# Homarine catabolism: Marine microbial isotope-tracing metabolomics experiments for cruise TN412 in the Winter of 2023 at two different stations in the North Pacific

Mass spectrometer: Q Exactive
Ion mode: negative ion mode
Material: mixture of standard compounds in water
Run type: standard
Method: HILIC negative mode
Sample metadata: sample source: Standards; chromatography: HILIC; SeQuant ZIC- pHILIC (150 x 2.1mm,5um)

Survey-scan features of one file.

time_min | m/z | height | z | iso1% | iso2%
0.08 | 61.987 | 9.4e6 | - | - | -
0.08 | 83.024 | 9.4e6 | - | - | -
0.08 | 68.013 | 7.9e6 | - | - | -
0.08 | 122.035 | 3.5e6 | - | - | -
0.08 | 98.024 | 3.3e6 | - | - | -
0.08 | 82.029 | 2.5e6 | - | - | -
0.08 | 136.051 | 2.2e6 | - | - | -
0.08 | 86.024 | 2.1e6 | - | - | -
0.08 | 96.008 | 1.7e6 | - | - | -
0.08 | 80.964 | 1.7e6 | - | - | -
0.08 | 75.008 | 1.5e6 | - | - | -
0.08 | 114.019 | 9.0e5 | - | - | -
0.08 | 72.992 | 9.0e5 | - | - | -
0.08 | 94.029 | 8.1e5 | - | - | -
0.08 | 140.046 | 7.5e5 | - | - | -
0.08 | 72.008 | 6.5e5 | - | - | -
0.08 | 84.019 | 4.5e5 | - | - | -
0.08 | 71.013 | 4.0e5 | - | - | -
0.08 | 87.008 | 3.9e5 | - | - | -
0.09 | 74.024 | 1.3e6 | - | - | -
0.11 | 73.016 | 1.0e7 | - | - | -
0.13 | 96.959 | 1.2e6 | - | - | -
0.13 | 85.999 | 6.0e5 | - | - | -
0.13 | 135.944 | 4.3e5 | - | - | -
0.17 | 206.950 | 4.1e5 | - | - | -
0.19 | 228.932 | 5.4e6 | - | - | -
0.19 | 162.959 | 4.1e6 | - | - | -
0.19 | 294.904 | 2.9e6 | - | - | -
0.19 | 400.868 | 2.3e6 | 1 | 6 | -
0.19 | 334.896 | 2.2e6 | - | - | -
0.19 | 347.886 | 8.5e5 | - | - | -
0.19 | 367.882 | 7.3e5 | - | - | -
0.19 | 440.861 | 6.7e5 | - | - | -
0.19 | 140.977 | 5.6e5 | - | - | -
0.19 | 612.797 | 5.0e5 | 1 | 10 | -
0.19 | 268.925 | 4.7e5 | - | - | -
0.22 | 188.939 | 4.8e6 | - | - | -
0.22 | 122.966 | 3.7e6 | - | - | -
0.22 | 94.979 | 6.5e5 | - | - | -
0.22 | 506.832 | 5.0e5 | - | - | -
0.25 | 83.024 | 2.5e6 | - | - | -
0.25 | 91.029 | 1.8e6 | - | - | -
0.25 | 92.024 | 1.1e6 | - | - | -
0.25 | 81.045 | 7.0e5 | - | - | -
0.28 | 100.984 | 1.7e6 | - | - | -
0.28 | 80.011 | 6.1e5 | - | - | -
0.36 | 166.957 | 1.0e6 | - | - | -
0.36 | 144.975 | 3.8e5 | - | - | -
0.41 | 83.024 | 1.9e6 | - | - | -
0.47 | 94.979 | 6.5e5 | - | - | -
0.53 | 83.024 | 2.0e6 | 1 | 4 | -
0.53 | 61.001 | 4.0e5 | - | - | -
0.67 | 121.051 | 8.1e5 | - | - | -
0.67 | 92.024 | 8.0e5 | - | - | -
0.67 | 163.062 | 6.1e5 | - | - | -
0.67 | 131.035 | 5.8e5 | - | - | -
0.67 | 133.051 | 5.7e5 | - | - | -
0.67 | 107.043 | 5.2e5 | - | - | -
0.67 | 148.051 | 5.0e5 | - | - | -
0.67 | 171.067 | 4.3e5 | - | - | -
0.67 | 124.051 | 4.2e5 | - | - | -
0.67 | 147.067 | 4.1e5 | - | - | -
0.67 | 157.051 | 4.0e5 | - | - | -
0.68 | 83.024 | 1.6e6 | - | - | -
0.70 | 61.987 | 2.5e6 | - | - | -
0.80 | 100.984 | 1.1e6 | - | - | -
0.88 | 94.979 | 7.0e5 | - | - | -
1.05 | 61.987 | 2.3e6 | - | - | -
1.11 | 61.001 | 3.9e5 | - | - | -
1.19 | 100.984 | 7.7e5 | - | - | -
1.29 | 120.056 | 6.3e5 | - | - | -
1.29 | 105.045 | 6.0e5 | - | - | -
1.29 | 121.051 | 5.9e5 | - | - | -
1.32 | 61.987 | 2.4e6 | - | - | -
1.32 | 298.943 | 7.0e5 | 1 | 5 | -
1.36 | 61.017 | 3.8e5 | - | - | -
1.43 | 116.927 | 4.6e5 | - | - | -
1.46 | 61.987 | 2.5e6 | - | - | -
1.49 | 132.056 | 1.3e6 | - | - | -
1.49 | 111.055 | 4.2e5 | - | - | -
1.52 | 122.966 | 6.6e5 | - | - | -
1.63 | 61.987 | 2.5e6 | - | - | -
1.63 | 157.123 | 3.9e5 | 1 | 10 | -
1.68 | 91.018 | 5.0e5 | - | - | -
1.69 | 135.008 | 6.4e6 | 1 | 8 | -
1.69 | 181.050 | 3.9e6 | 1 | 10 | -
1.69 | 105.045 | 8.1e5 | - | - | -
1.71 | 61.987 | 2.5e6 | - | - | -
1.92 | 82.029 | 6.2e5 | - | - | -
1.92 | 124.051 | 5.2e5 | - | - | -
1.92 | 61.017 | 4.5e5 | - | - | -
1.92 | 138.066 | 4.3e5 | - | - | -
1.92 | 65.997 | 4.1e5 | - | - | -
1.98 | 112.984 | 1.4e7 | 1 | 2 | -
1.98 | 68.995 | 4.0e6 | - | - | -
2.00 | 94.979 | 8.3e5 | - | - | -
2.00 | 200.963 | 3.9e5 | - | - | -
2.06 | 92.024 | 1.1e6 | - | - | -
2.06 | 110.035 | 5.5e5 | - | - | -
2.06 | 147.067 | 5.2e5 | - | - | -
2.06 | 122.035 | 4.1e5 | - | - | -
2.06 | 66.008 | 4.1e5 | - | - | -
2.06 | 536.267 | 4.1e5 | 1 | 30 | -
2.12 | 514.285 | 7.9e6 | 1 | 30 | -
2.17 | 61.987 | 2.6e6 | - | - | -
2.18 | 120.056 | 9.2e5 | - | - | -
2.18 | 105.045 | 8.3e5 | - | - | -
2.18 | 121.051 | 7.9e5 | - | - | -
2.18 | 131.035 | 5.6e5 | - | - | -
2.23 | 61.987 | 2.6e6 | - | - | -
2.23 | 91.021 | 2.4e6 | - | - | -
2.24 | 196.028 | 6.1e5 | - | - | -
2.29 | 237.124 | 5.4e5 | 1 | 10 | -
2.34 | 116.927 | 3.9e5 | - | - | -
2.46 | 94.979 | 8.1e5 | - | - | -
2.47 | 80.964 | 4.3e5 | - | - | -
2.49 | 61.017 | 4.7e5 | - | - | -
2.60 | 122.035 | 4.1e5 | - | - | -
2.72 | 111.055 | 4.3e5 | - | - | -
2.81 | 122.035 | 4.5e5 | - | - | -
2.87 | 82.029 | 5.9e5 | - | - | -
2.87 | 148.051 | 5.9e5 | - | - | -
3.06 | 83.024 | 2.6e6 | - | - | -
3.06 | 91.029 | 2.2e6 | - | - | -
3.06 | 120.056 | 1.3e6 | 1 | 8 | 4
3.06 | 92.024 | 1.2e6 | - | - | -
3.06 | 133.051 | 8.7e5 | 1 | 8 | 20
3.06 | 136.051 | 7.3e5 | 1 | 8 | -
3.06 | 68.013 | 7.2e5 | - | - | -
3.06 | 123.055 | 6.2e5 | - | - | -
3.06 | 150.066 | 5.7e5 | 1 | 10 | -
3.06 | 124.051 | 5.2e5 | - | - | -
3.06 | 159.067 | 5.1e5 | 1 | 16 | -
3.06 | 186.078 | 4.1e5 | - | - | -
3.06 | 95.024 | 3.9e5 | - | - | -
3.07 | 107.035 | 3.3e6 | 1 | 4 | -
3.07 | 132.056 | 1.7e6 | 1 | 8 | 6
3.07 | 131.035 | 1.2e6 | 1 | 6 | 17
3.07 | 145.051 | 1.1e6 | 1 | 8 | 7
3.07 | 105.045 | 1.0e6 | - | - | -
3.07 | 121.051 | 1.0e6 | 1 | 6 | -
3.07 | 163.062 | 7.6e5 | 1 | 8 | -
3.07 | 148.051 | 7.3e5 | - | - | -
3.07 | 134.035 | 6.8e5 | - | - | -
3.07 | 157.051 | 6.0e5 | 1 | 9 | -
3.07 | 171.067 | 5.9e5 | - | - | -
3.07 | 147.067 | 5.9e5 | 1 | 12 | -
3.07 | 122.035 | 5.9e5 | 1 | 7 | -
3.07 | 90.009 | 4.7e5 | - | - | -
3.07 | 177.078 | 4.0e5 | - | - | -
3.07 | 175.062 | 4.0e5 | 1 | 12 | -
3.07 | 172.062 | 3.9e5 | - | - | -
3.07 | 162.067 | 3.8e5 | - | - | -
3.07 | 96.056 | 3.7e5 | - | - | -
3.09 | 61.987 | 2.7e6 | - | - | -
3.10 | 61.996 | 4.9e5 | - | - | -
3.10 | 61.017 | 4.7e5 | - | - | -
3.12 | 144.066 | 2.0e6 | - | - | -
3.13 | 125.035 | 2.1e6 | 1 | 6 | -
3.18 | 65.013 | 1.8e6 | - | - | -
3.18 | 132.056 | 1.5e6 | - | - | -
3.18 | 81.045 | 8.2e5 | 1 | 7 | -
3.18 | 110.035 | 5.7e5 | - | - | -
3.18 | 82.029 | 5.5e5 | - | - | -
3.18 | 66.008 | 5.3e5 | - | - | -
3.20 | 79.956 | 4.6e5 | - | - | -
3.21 | 123.011 | 8.7e6 | 1 | 4 | -
3.24 | 121.051 | 6.6e5 | - | - | -
3.27 | 125.007 | 3.9e5 | - | - | -
3.55 | 120.056 | 7.4e5 | - | - | -
3.55 | 149.065 | 4.1e5 | - | - | -
3.55 | 147.067 | 3.7e5 | - | - | -
3.56 | 132.056 | 1.0e6 | - | - | -
3.56 | 171.067 | 3.7e5 | - | - | -
3.59 | 148.062 | 6.6e6 | - | - | -
3.74 | 107.036 | 4.0e5 | - | - | -
3.96 | 61.017 | 4.3e5 | - | - | -
4.03 | 61.987 | 2.4e6 | - | - | -
4.11 | 120.056 | 7.0e5 | 1 | 6 | -
4.11 | 121.051 | 6.1e5 | - | - | -
4.11 | 133.051 | 5.5e5 | - | - | -
4.11 | 163.062 | 4.5e5 | - | - | -
4.11 | 131.035 | 3.7e5 | - | - | -
4.12 | 83.024 | 2.6e6 | 1 | 4 | -
4.12 | 107.035 | 2.1e6 | - | - | -
4.12 | 91.029 | 1.6e6 | - | - | -
4.12 | 92.024 | 1.0e6 | - | - | -
4.12 | 105.045 | 7.1e5 | - | - | -
4.12 | 145.051 | 6.9e5 | - | - | -
4.12 | 81.045 | 6.8e5 | - | - | -
4.12 | 68.013 | 6.5e5 | - | - | -
4.12 | 82.029 | 5.6e5 | - | - | -
4.12 | 136.051 | 5.3e5 | - | - | -
4.12 | 123.055 | 4.9e5 | - | - | -
4.12 | 110.035 | 4.8e5 | - | - | -
4.12 | 111.055 | 4.6e5 | - | - | -
4.12 | 148.051 | 4.5e5 | 1 | 7 | -
4.12 | 66.008 | 4.1e5 | - | - | -
4.12 | 150.066 | 4.0e5 | - | - | -
4.12 | 157.051 | 3.8e5 | - | - | -
4.14 | 111.019 | 2.5e6 | 1 | 5 | -
4.22 | 61.987 | 2.7e6 | - | - | -
4.25 | 65.013 | 1.2e6 | - | - | -
4.25 | 122.035 | 3.6e5 | - | - | -
4.29 | 61.987 | 2.5e6 | - | - | -
4.37 | 61.987 | 2.4e6 | - | - | -
4.39 | 80.964 | 4.5e5 | - | - | -
4.45 | 80.964 | 4.5e5 | - | - | -
4.52 | 91.029 | 1.3e6 | - | - | -
4.58 | 248.973 | 1.7e7 | 1 | 2 | -
4.58 | 61.001 | 4.2e5 | - | - | -
4.60 | 61.987 | 2.7e6 | - | - | -
4.68 | 109.028 | 2.5e6 | 1 | 7 | -
4.68 | 108.021 | 1.7e6 | - | - | -
4.68 | 61.017 | 4.6e5 | - | - | -
4.69 | 153.018 | 1.6e7 | 1 | 8 | -
4.69 | 283.264 | 4.3e5 | - | - | -
4.75 | 61.987 | 2.5e6 | - | - | -
4.78 | 83.024 | 1.9e6 | 1 | 3 | -
4.81 | 132.056 | 8.7e5 | - | - | -
4.81 | 66.008 | 3.7e5 | - | - | -
4.81 | 110.035 | 3.7e5 | - | - | -
4.88 | 61.987 | 2.6e6 | - | - | -
4.92 | 121.051 | 6.0e5 | - | - | -
4.92 | 107.043 | 5.3e5 | - | - | -
4.94 | 61.017 | 4.2e5 | - | - | -
5.06 | 108.995 | 1.6e7 | 1 | 2 | 5
5.06 | 79.956 | 1.3e6 | - | - | -
5.06 | 376.093 | 4.7e5 | - | - | -
5.10 | 132.056 | 9.7e5 | - | - | -
5.10 | 120.056 | 6.6e5 | - | - | -
5.10 | 105.045 | 6.3e5 | - | - | -
5.10 | 81.045 | 5.2e5 | - | - | -
5.16 | 134.046 | 5.2e6 | - | - | -
5.16 | 61.987 | 2.5e6 | - | - | -
5.21 | 255.233 | 5.8e5 | - | - | -
5.24 | 80.964 | 4.0e5 | - | - | -
5.35 | 110.035 | 4.4e5 | - | - | -
5.35 | 95.024 | 3.9e5 | - | - | -
5.44 | 126.904 | 2.4e7 | - | - | -
5.44 | 188.905 | 4.5e5 | - | - | -
5.51 | 61.987 | 3.8e6 | - | - | -
5.51 | 130.050 | 2.1e6 | 1 | 6 | -
5.56 | 107.035 | 2.5e6 | 1 | 4 | -
5.56 | 83.024 | 2.4e6 | - | - | -
5.56 | 91.029 | 2.0e6 | 1 | 6 | -
5.56 | 132.056 | 1.5e6 | 1 | 8 | -
5.56 | 65.013 | 1.2e6 | - | - | -
5.56 | 120.056 | 1.0e6 | 1 | 7 | 4
5.56 | 92.024 | 9.7e5 | - | - | -
5.56 | 145.051 | 9.6e5 | - | - | -
5.56 | 105.045 | 9.2e5 | - | - | -
5.56 | 121.051 | 7.8e5 | 1 | 5 | -
5.56 | 133.051 | 6.9e5 | - | - | -
5.56 | 81.045 | 6.7e5 | - | - | -
5.56 | 136.051 | 6.4e5 | 1 | 7 | -
5.56 | 131.035 | 6.2e5 | - | - | -
5.56 | 82.029 | 5.9e5 | - | - | -
5.56 | 171.067 | 5.9e5 | - | - | -
5.56 | 123.055 | 5.8e5 | - | - | -
5.56 | 163.062 | 5.8e5 | - | - | -
5.56 | 147.067 | 5.4e5 | - | - | -
5.56 | 148.051 | 5.2e5 | - | - | -
5.56 | 159.067 | 5.0e5 | - | - | -
5.56 | 157.051 | 4.9e5 | - | - | -
5.56 | 150.066 | 4.8e5 | - | - | -
5.56 | 122.035 | 4.7e5 | - | - | -
5.56 | 110.035 | 4.3e5 | - | - | -
5.57 | 66.008 | 5.6e5 | - | - | -
5.57 | 124.051 | 4.6e5 | - | - | -
5.57 | 95.024 | 3.7e5 | - | - | -
5.61 | 61.987 | 6.4e6 | - | - | -
5.68 | 61.017 | 3.7e5 | - | - | -
5.85 | 187.999 | 3.6e5 | - | - | -
5.88 | 166.017 | 8.8e6 | 1 | 5 | 4
5.93 | 61.987 | 2.4e6 | - | - | -
6.05 | 107.043 | 4.6e5 | - | - | -
6.11 | 61.987 | 2.5e6 | - | - | -
6.22 | 61.987 | 2.4e6 | - | - | -
6.23 | 132.056 | 1.4e6 | - | - | -
6.25 | 107.035 | 2.3e6 | - | - | -
6.25 | 92.024 | 1.0e6 | - | - | -
6.25 | 120.056 | 9.5e5 | 1 | 8 | -
6.25 | 145.051 | 8.7e5 | 1 | 8 | 8
6.25 | 121.051 | 8.3e5 | - | - | -
6.25 | 105.045 | 7.9e5 | - | - | -
6.25 | 133.051 | 6.6e5 | - | - | -
6.25 | 131.035 | 5.8e5 | - | - | -
6.25 | 163.062 | 5.7e5 | - | - | -
6.25 | 148.051 | 5.5e5 | - | - | -
6.25 | 150.066 | 4.8e5 | 1 | 8 | -
6.25 | 110.035 | 4.7e5 | - | - | -
6.25 | 147.067 | 4.4e5 | - | - | -
6.26 | 81.045 | 9.1e5 | 1 | 6 | -
6.26 | 68.013 | 7.7e5 | - | - | -
6.26 | 95.024 | 3.7e5 | - | - | -
6.32 | 61.987 | 2.4e6 | - | - | -
6.35 | 82.029 | 4.9e5 | - | - | -
6.35 | 66.008 | 4.2e5 | - | - | -
6.37 | 121.051 | 7.1e5 | - | - | -
6.37 | 159.067 | 4.5e5 | 1 | 11 | -
6.37 | 171.067 | 4.5e5 | - | - | -
6.44 | 124.051 | 8.3e5 | - | - | -
6.46 | 111.055 | 4.3e5 | - | - | -
6.53 | 111.019 | 3.0e6 | - | - | -
6.53 | 243.062 | 6.6e5 | 1 | 11 | -
6.53 | 134.035 | 4.4e5 | - | - | -
6.55 | 132.056 | 1.1e6 | - | - | -
6.55 | 120.056 | 8.2e5 | - | - | -
6.55 | 157.051 | 4.6e5 | - | - | -
6.55 | 122.035 | 4.2e5 | - | - | -
6.59 | 61.017 | 3.8e5 | - | - | -
6.64 | 82.029 | 5.6e5 | - | - | -
6.72 | 186.078 | 3.9e5 | 1 | 12 | -
6.78 | 61.987 | 2.4e6 | - | - | -
6.84 | 107.036 | 7.6e5 | - | - | -
6.87 | 61.987 | 2.5e6 | - | - | -
6.96 | 80.964 | 3.6e5 | - | - | -
7.00 | 132.056 | 1.3e6 | - | - | -
7.00 | 105.045 | 7.0e5 | - | - | -
7.00 | 121.051 | 6.4e5 | - | - | -
7.00 | 131.035 | 4.6e5 | - | - | -
7.17 | 135.030 | 2.6e6 | 1 | 6 | -
7.17 | 61.987 | 2.5e6 | - | - | -
7.17 | 157.012 | 4.3e5 | 1 | 10 | -
7.19 | 80.964 | 3.7e5 | - | - | -
7.23 | 61.987 | 2.3e6 | - | - | -
7.26 | 132.056 | 1.2e6 | - | - | -
7.26 | 92.024 | 7.7e5 | - | - | -
7.26 | 121.051 | 6.4e5 | - | - | -
7.43 | 61.987 | 2.4e6 | - | - | -
7.46 | 166.054 | 2.0e6 | - | - | -
7.46 | 61.017 | 4.6e5 | - | - | -
7.57 | 130.086 | 1.3e6 | - | - | -
7.57 | 107.035 | 1.2e6 | - | - | -
7.66 | 110.035 | 6.8e5 | 1 | 5 | -
7.69 | 68.013 | 5.7e5 | - | - | -
7.71 | 83.024 | 2.0e6 | - | - | -
7.72 | 132.056 | 1.2e6 | - | - | -
7.72 | 92.024 | 8.9e5 | - | - | -
7.72 | 120.056 | 8.4e5 | - | - | -
7.72 | 145.051 | 7.9e5 | - | - | -
7.72 | 148.051 | 5.6e5 | - | - | -
7.72 | 82.029 | 5.4e5 | - | - | -
7.72 | 81.045 | 5.2e5 | - | - | -
7.72 | 123.055 | 4.9e5 | - | - | -
7.72 | 163.062 | 4.5e5 | - | - | -
7.72 | 133.051 | 4.3e5 | - | - | -
7.72 | 122.035 | 4.1e5 | - | - | -
7.72 | 111.055 | 3.7e5 | - | - | -
7.74 | 328.045 | 3.5e6 | 1 | 10 | 2
7.82 | 116.034 | 2.0e6 | 1 | 5 | -
7.82 | 74.024 | 5.7e5 | - | - | -
7.85 | 61.017 | 6.2e5 | - | - | -
7.86 | 122.024 | 5.7e5 | - | - | -
7.92 | 65.013 | 9.2e5 | - | - | -
7.92 | 68.013 | 5.8e5 | - | - | -
7.94 | 92.024 | 7.3e5 | - | - | -
8.06 | 107.035 | 1.7e6 | - | - | -
8.06 | 132.056 | 1.1e6 | 1 | 8 | -
8.06 | 131.035 | 4.4e5 | - | - | -
8.06 | 107.043 | 4.0e5 | 1 | 10 | -
8.07 | 126.986 | 4.4e5 | - | - | -
8.12 | 124.990 | 1.2e7 | 1 | 2 | 1
8.12 | 61.987 | 2.2e6 | - | - | -
8.20 | 121.049 | 1.1e6 | 1 | 5 | -
8.21 | 266.090 | 3.4e6 | 1 | 11 | 1
8.24 | 132.056 | 1.1e6 | - | - | -
8.27 | 61.987 | 2.5e6 | - | - | -
8.27 | 89.023 | 6.4e5 | - | - | -
8.32 | 80.964 | 4.5e5 | - | - | -
8.35 | 61.987 | 2.3e6 | - | - | -
8.35 | 292.104 | 1.2e6 | 1 | 16 | -
8.41 | 76.969 | 4.7e5 | - | - | -
8.42 | 61.987 | 2.3e6 | - | - | -
8.49 | 61.987 | 2.5e6 | - | - | -
8.50 | 76.969 | 4.9e5 | - | - | -
8.55 | 76.969 | 5.4e5 | - | - | -
8.60 | 74.993 | 3.7e5 | - | - | -
8.77 | 120.056 | 8.0e5 | 1 | 10 | -
8.78 | 107.035 | 2.0e6 | 1 | 5 | -
8.78 | 132.056 | 1.4e6 | 1 | 8 | -
8.78 | 91.029 | 1.3e6 | 1 | 7 | -
8.78 | 145.051 | 8.0e5 | - | - | -
8.78 | 105.045 | 7.6e5 | - | - | -
8.78 | 121.051 | 6.5e5 | - | - | -
8.78 | 131.035 | 5.7e5 | - | - | -
8.78 | 136.051 | 5.2e5 | - | - | -
8.78 | 148.051 | 5.1e5 | - | - | -
8.78 | 163.062 | 4.8e5 | 1 | 9 | -
8.78 | 171.067 | 4.8e5 | - | - | -
8.78 | 133.051 | 4.7e5 | - | - | -
8.78 | 110.035 | 4.6e5 | - | - | -
8.78 | 157.051 | 4.5e5 | - | - | -
8.78 | 123.055 | 4.5e5 | - | - | -
8.78 | 150.066 | 4.3e5 | - | - | -
8.78 | 134.035 | 4.2e5 | - | - | -
8.78 | 159.067 | 4.1e5 | - | - | -
8.78 | 122.035 | 3.9e5 | - | - | -
8.80 | 242.078 | 2.0e6 | 1 | 10 | 2
